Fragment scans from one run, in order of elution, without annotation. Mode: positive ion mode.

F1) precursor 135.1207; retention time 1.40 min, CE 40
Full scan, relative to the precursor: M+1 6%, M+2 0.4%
[89.115 ... 100, 135.121 ... 2]

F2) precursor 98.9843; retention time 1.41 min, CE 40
[57.935 ... 1, 98.984 ... 100]

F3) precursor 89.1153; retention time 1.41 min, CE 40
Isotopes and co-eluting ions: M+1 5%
[61.974 ... 3, 62.651 ... 4, 70.766 ... 4, 71.782 ... 4, 72.089 ... 9, 73.285 ... 4, 89.115 ... 100]

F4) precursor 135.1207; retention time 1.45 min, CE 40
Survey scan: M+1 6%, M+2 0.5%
[89.115 ... 100]

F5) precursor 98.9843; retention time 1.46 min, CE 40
[57.935 ... 1, 98.984 ... 100]

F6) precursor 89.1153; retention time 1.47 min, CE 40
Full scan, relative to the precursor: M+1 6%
[54.534 ... 4, 56.644 ... 4, 71.450 ... 4, 80.387 ... 4, 89.115 ... 100]

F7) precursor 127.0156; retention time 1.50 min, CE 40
[55.935 ... 68, 88.969 ... 4, 98.984 ... 100, 109.029 ... 2, 114.971 ... 4, 116.995 ... 4]

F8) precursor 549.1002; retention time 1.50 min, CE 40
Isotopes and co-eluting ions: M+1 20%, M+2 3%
[97.029 ... 7, 137.046 ... 100, 349.054 ... 5]

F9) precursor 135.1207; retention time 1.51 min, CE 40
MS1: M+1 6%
[89.115 ... 100, 135.121 ... 2]

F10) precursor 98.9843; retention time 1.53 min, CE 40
[57.935 ... 1, 98.984 ... 100]

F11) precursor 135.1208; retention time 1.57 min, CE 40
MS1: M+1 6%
[89.115 ... 100]

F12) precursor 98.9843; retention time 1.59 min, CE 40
[57.935 ... 2, 98.984 ... 100]

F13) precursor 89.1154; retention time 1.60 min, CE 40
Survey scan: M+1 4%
[56.943 ... 5, 72.089 ... 13, 77.014 ... 6, 80.989 ... 5, 89.115 ... 100]

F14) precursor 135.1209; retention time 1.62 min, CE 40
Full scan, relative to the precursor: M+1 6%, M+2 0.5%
[89.115 ... 100, 135.121 ... 2]

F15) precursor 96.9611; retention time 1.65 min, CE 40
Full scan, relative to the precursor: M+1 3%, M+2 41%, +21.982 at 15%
[55.935 ... 100, 69.034 ... 5]

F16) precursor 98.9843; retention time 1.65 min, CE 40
[57.935 ... 2, 98.984 ... 100]

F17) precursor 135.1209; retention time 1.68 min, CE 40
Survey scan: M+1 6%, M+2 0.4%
[89.115 ... 100]

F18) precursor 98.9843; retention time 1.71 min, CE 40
[57.935 ... 3, 98.984 ... 100]

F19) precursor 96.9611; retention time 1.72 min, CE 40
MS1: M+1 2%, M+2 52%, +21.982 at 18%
[55.935 ... 100, 69.034 ... 4]

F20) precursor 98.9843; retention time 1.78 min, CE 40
[57.935 ... 3, 98.984 ... 100]

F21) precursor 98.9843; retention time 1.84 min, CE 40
[57.935 ... 3, 98.984 ... 100]

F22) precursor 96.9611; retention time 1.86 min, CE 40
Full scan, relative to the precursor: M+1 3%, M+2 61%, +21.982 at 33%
[55.935 ... 100, 69.034 ... 4]

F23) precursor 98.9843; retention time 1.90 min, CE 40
[57.935 ... 3, 98.984 ... 100]

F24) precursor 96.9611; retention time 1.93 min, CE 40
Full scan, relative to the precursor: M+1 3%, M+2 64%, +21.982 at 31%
[55.935 ... 100, 69.034 ... 3]

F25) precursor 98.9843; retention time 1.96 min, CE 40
[57.935 ... 3, 98.984 ... 100]

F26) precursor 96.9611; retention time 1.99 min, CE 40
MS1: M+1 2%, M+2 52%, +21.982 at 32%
[55.935 ... 100, 69.034 ... 3]

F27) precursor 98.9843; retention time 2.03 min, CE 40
[57.935 ... 4, 98.984 ... 100]

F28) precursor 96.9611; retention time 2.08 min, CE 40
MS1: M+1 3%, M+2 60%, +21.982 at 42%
[55.935 ... 100, 69.034 ... 3]

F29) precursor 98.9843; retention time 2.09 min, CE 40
[57.935 ... 4, 98.984 ... 100]

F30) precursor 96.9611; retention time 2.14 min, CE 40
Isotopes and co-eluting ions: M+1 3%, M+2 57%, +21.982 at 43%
[55.935 ... 100, 69.034 ... 2]

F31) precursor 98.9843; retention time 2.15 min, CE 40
[57.935 ... 4, 98.984 ... 100]

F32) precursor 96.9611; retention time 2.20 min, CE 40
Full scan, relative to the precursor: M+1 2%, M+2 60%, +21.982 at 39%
[55.935 ... 100, 69.034 ... 2]

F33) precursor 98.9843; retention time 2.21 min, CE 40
[57.935 ... 4, 98.984 ... 100]

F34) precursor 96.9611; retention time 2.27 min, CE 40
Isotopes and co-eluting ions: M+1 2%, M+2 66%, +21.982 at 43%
[55.935 ... 100, 69.034 ... 3]

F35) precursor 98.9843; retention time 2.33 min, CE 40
[57.935 ... 6, 98.984 ... 100]

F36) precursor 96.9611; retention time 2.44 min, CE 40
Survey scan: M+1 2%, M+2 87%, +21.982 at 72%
[55.935 ... 100, 69.034 ... 2]

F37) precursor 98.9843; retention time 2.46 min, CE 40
[57.935 ... 6, 98.984 ... 100]

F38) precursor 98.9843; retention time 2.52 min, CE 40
[57.935 ... 7, 98.984 ... 100]

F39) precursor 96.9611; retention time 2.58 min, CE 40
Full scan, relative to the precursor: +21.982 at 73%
[55.935 ... 100, 69.034 ... 5]

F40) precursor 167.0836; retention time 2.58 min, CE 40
[104.058 ... 9, 120.081 ... 13, 121.084 ... 100, 132.053 ... 3]

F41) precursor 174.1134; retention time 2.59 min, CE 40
[110.078 ... 8, 127.104 ... 100, 128.108 ... 12, 139.076 ... 3, 174.113 ... 4]

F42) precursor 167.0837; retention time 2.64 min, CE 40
[104.058 ... 8, 120.081 ... 14, 121.084 ... 100, 132.053 ... 3]

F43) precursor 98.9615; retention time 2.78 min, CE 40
[57.935 ... 100]

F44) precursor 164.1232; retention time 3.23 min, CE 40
[55.935 ... 100, 71.929 ... 26, 72.937 ... 26, 73.945 ... 15, 90.948 ... 42, 91.956 ... 19, 105.935 ... 87, 123.946 ... 90, 125.961 ... 12, 136.106 ... 24, 136.953 ... 12, 137.112 ... 32, 149.961 ... 16, 164.123 ... 77]

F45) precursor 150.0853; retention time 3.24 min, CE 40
[55.935 ... 17, 71.929 ... 4, 72.937 ... 4, 90.948 ... 7, 94.073 ... 5, 95.079 ... 5, 105.935 ... 8, 108.958 ... 3, 121.083 ... 3, 122.090 ... 100, 123.945 ... 13, 125.961 ... 2, 136.953 ... 2, 150.085 ... 37]

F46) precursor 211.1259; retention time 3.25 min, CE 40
[122.091 ... 7, 123.093 ... 16, 124.100 ... 7, 137.109 ... 5, 149.079 ... 5, 149.109 ... 14, 150.083 ... 15, 151.088 ... 67, 152.095 ... 25, 164.120 ... 6, 165.127 ... 6, 192.093 ... 28, 193.099 ... 100, 194.106 ... 43]

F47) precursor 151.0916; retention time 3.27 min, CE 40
[55.935 ... 4, 56.935 ... 2, 72.937 ... 3, 90.948 ... 5, 95.079 ... 6, 96.086 ... 5, 104.963 ... 6, 108.958 ... 2, 122.090 ... 3, 122.974 ... 6, 123.097 ... 100, 123.946 ... 2, 124.946 ... 3, 151.092 ... 45]

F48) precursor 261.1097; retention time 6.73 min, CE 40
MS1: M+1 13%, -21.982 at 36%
[86.096 ... 1, 192.911 ... 1, 210.922 ... 1, 220.907 ... 2, 261.110 ... 100]

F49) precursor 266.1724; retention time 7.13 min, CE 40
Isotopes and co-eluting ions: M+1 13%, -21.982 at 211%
[249.185 ... 1, 266.172 ... 100]

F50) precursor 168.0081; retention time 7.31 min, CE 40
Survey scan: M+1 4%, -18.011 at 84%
[72.937 ... 100]

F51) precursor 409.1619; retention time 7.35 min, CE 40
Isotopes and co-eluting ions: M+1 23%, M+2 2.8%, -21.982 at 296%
[409.162 ... 100, 409.226 ... 1]

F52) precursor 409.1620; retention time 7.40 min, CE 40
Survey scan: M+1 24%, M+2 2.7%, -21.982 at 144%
[409.162 ... 100]

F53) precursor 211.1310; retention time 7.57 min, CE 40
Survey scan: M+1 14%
[69.070 ... 19, 70.065 ... 31, 70.975 ... 14, 71.049 ... 21, 95.086 ... 22, 118.075 ... 18, 118.139 ... 17, 183.150 ... 16, 183.948 ... 16, 199.779 ... 17, 211.133 ... 100]

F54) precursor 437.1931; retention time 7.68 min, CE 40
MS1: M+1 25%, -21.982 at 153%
[303.120 ... 1, 437.193 ... 100]

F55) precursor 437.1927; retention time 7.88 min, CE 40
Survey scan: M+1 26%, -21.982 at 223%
[303.120 ... 1, 437.193 ... 100]

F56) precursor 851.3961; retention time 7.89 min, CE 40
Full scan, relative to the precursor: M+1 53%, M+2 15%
[437.193 ... 100]

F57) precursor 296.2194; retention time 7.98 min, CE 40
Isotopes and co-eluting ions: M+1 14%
[74.053 ... 1, 74.055 ... 1, 81.070 ... 1, 264.194 ... 1, 279.232 ... 1, 296.220 ... 100]

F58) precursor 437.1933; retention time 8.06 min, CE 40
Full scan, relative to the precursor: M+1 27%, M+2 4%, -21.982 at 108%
[303.120 ... 5, 437.193 ... 100]

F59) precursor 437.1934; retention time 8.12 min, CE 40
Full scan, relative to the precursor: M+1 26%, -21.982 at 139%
[303.121 ... 2, 437.194 ... 100]

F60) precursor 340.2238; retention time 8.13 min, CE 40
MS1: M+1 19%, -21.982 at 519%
[85.054 ... 1, 340.224 ... 100]

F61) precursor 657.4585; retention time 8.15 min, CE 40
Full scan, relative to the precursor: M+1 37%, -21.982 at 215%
[340.224 ... 100, 358.234 ... 13]

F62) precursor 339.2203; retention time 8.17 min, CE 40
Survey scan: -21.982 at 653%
[56.965 ... 2, 69.070 ... 5, 69.911 ... 2, 94.885 ... 3, 95.086 ... 2, 130.836 ... 2, 135.100 ... 2, 144.024 ... 2, 151.076 ... 3, 281.833 ... 2, 302.945 ... 3, 339.221 ... 100]

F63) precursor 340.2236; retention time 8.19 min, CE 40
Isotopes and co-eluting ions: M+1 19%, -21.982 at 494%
[60.991 ... 1, 62.017 ... 1, 63.049 ... 1, 104.917 ... 1, 340.224 ... 100]

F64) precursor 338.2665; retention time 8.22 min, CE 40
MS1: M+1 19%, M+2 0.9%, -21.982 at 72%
[338.075 ... 1, 338.203 ... 1, 338.266 ... 100, 338.342 ... 1]

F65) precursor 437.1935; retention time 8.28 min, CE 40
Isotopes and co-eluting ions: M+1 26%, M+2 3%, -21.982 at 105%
[303.120 ... 3, 437.193 ... 100]

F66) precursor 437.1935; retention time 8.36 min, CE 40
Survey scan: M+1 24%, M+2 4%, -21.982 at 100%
[303.120 ... 4, 437.193 ... 100]

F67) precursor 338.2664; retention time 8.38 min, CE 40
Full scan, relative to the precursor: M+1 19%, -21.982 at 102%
[338.240 ... 3, 338.266 ... 100, 338.315 ... 1, 338.342 ... 1]

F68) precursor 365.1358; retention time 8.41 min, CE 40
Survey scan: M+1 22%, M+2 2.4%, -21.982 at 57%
[243.099 ... 1, 365.136 ... 100]

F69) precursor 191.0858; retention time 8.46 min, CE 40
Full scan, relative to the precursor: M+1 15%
[165.070 ... 4, 189.070 ... 7, 191.086 ... 100]

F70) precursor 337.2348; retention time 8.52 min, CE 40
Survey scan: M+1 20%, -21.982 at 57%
[229.129 ... 1, 337.235 ... 100]

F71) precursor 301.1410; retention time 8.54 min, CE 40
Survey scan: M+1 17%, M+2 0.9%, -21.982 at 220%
[245.079 ... 3, 301.141 ... 100]

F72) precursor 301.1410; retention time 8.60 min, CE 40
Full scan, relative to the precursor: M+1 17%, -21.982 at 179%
[245.079 ... 1, 301.141 ... 100]

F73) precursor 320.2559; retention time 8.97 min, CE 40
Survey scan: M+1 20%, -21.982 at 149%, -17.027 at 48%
[80.062 ... 1, 320.256 ... 100]

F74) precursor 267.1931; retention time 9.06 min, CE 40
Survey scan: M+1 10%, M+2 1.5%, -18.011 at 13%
[59.920 ... 5, 67.055 ... 6, 69.070 ... 8, 81.070 ... 10, 83.086 ... 6, 89.060 ... 6, 95.086 ... 17, 97.101 ... 7, 98.984 ... 14, 109.102 ... 9, 123.117 ... 6, 135.973 ... 5, 174.128 ... 17, 267.193 ... 100]

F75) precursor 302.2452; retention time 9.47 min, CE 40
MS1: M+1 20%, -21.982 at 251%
[302.245 ... 100]

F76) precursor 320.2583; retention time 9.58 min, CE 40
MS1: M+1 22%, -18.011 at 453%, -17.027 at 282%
[53.080 ... 48, 60.914 ... 52, 65.979 ... 48, 91.055 ... 75, 93.070 ... 51, 103.132 ... 47, 119.085 ... 51, 154.006 ... 51, 188.887 ... 50, 225.038 ... 48, 302.932 ... 89, 302.951 ... 100, 309.981 ... 56, 320.256 ... 59]

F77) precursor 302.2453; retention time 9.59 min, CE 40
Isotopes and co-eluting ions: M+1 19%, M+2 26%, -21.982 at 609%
[209.114 ... 1, 302.246 ... 100]

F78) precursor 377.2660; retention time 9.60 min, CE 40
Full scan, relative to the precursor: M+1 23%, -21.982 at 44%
[377.266 ... 100]

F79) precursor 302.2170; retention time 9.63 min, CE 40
[50.078 ... 79, 77.008 ... 100, 132.020 ... 99, 173.006 ... 88, 180.194 ... 88, 185.136 ... 72, 194.863 ... 73, 279.821 ... 82]

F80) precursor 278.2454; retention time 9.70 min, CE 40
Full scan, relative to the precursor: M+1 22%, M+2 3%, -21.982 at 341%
[77.009 ... 13, 89.934 ... 9, 96.020 ... 12, 184.056 ... 9, 278.245 ... 100]

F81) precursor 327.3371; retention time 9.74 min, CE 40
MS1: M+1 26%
[56.952 ... 31, 89.060 ... 100, 94.086 ... 33, 100.905 ... 34, 131.052 ... 33, 133.086 ... 52, 149.013 ... 38, 208.219 ... 32, 300.202 ... 32]

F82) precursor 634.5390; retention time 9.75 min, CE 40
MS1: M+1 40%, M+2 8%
[304.261 ... 33, 353.266 ... 100]

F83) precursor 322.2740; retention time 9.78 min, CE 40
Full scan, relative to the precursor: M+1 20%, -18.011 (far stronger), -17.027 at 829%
[59.029 ... 44, 67.055 ... 45, 69.070 ... 58, 79.054 ... 54, 81.070 ... 62, 91.055 ... 55, 93.070 ... 93, 107.086 ... 61, 119.086 ... 54, 131.085 ... 44, 157.033 ... 41, 244.978 ... 49, 305.246 ... 48, 322.271 ... 100]

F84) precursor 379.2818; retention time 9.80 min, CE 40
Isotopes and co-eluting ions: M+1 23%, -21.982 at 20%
[379.225 ... 1, 379.282 ... 100]

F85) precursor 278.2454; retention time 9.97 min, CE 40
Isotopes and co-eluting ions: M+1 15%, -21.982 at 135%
[53.001 ... 2, 81.070 ... 2, 95.086 ... 2, 173.040 ... 2, 250.058 ... 2, 278.245 ... 100]

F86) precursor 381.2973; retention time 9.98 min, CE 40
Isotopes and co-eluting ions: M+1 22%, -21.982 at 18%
[302.948 ... 1, 381.297 ... 100]

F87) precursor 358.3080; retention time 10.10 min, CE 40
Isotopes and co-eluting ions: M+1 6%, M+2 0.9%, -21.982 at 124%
[358.308 ... 100, 358.363 ... 3]

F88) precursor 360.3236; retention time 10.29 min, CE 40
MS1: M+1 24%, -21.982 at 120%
[90.078 ... 1, 90.082 ... 1, 360.324 ... 100]

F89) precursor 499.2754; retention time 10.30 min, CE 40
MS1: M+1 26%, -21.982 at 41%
[55.473 ... 3, 55.475 ... 2, 302.939 ... 1, 499.275 ... 100]

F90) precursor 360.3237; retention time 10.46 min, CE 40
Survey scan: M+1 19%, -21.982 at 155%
[64.962 ... 1, 66.076 ... 1, 81.083 ... 1, 89.060 ... 1, 90.079 ... 1, 91.054 ... 1, 213.140 ... 1, 215.776 ... 1, 222.944 ... 1, 250.939 ... 1, 323.742 ... 1, 360.324 ... 100]

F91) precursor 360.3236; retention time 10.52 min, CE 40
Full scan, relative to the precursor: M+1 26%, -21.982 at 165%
[89.060 ... 1, 90.079 ... 1, 91.054 ... 1, 165.035 ... 1, 176.938 ... 1, 188.890 ... 1, 268.300 ... 1, 273.773 ... 1, 302.121 ... 1, 324.883 ... 1, 360.324 ... 100]

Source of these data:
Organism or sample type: Mus musculus
Mass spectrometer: Thermo Q Exactive HF hybrid Orbitrap
Treatment: cold exposure 4 C
Genotype: wild type
Material: brown adipose tissue
Time: 2 days
Method: positive mode, BEH C18
Study: Paracrine stimulation of brown adipose tissue vascularization by adipocyte O-GlcNAc signaling
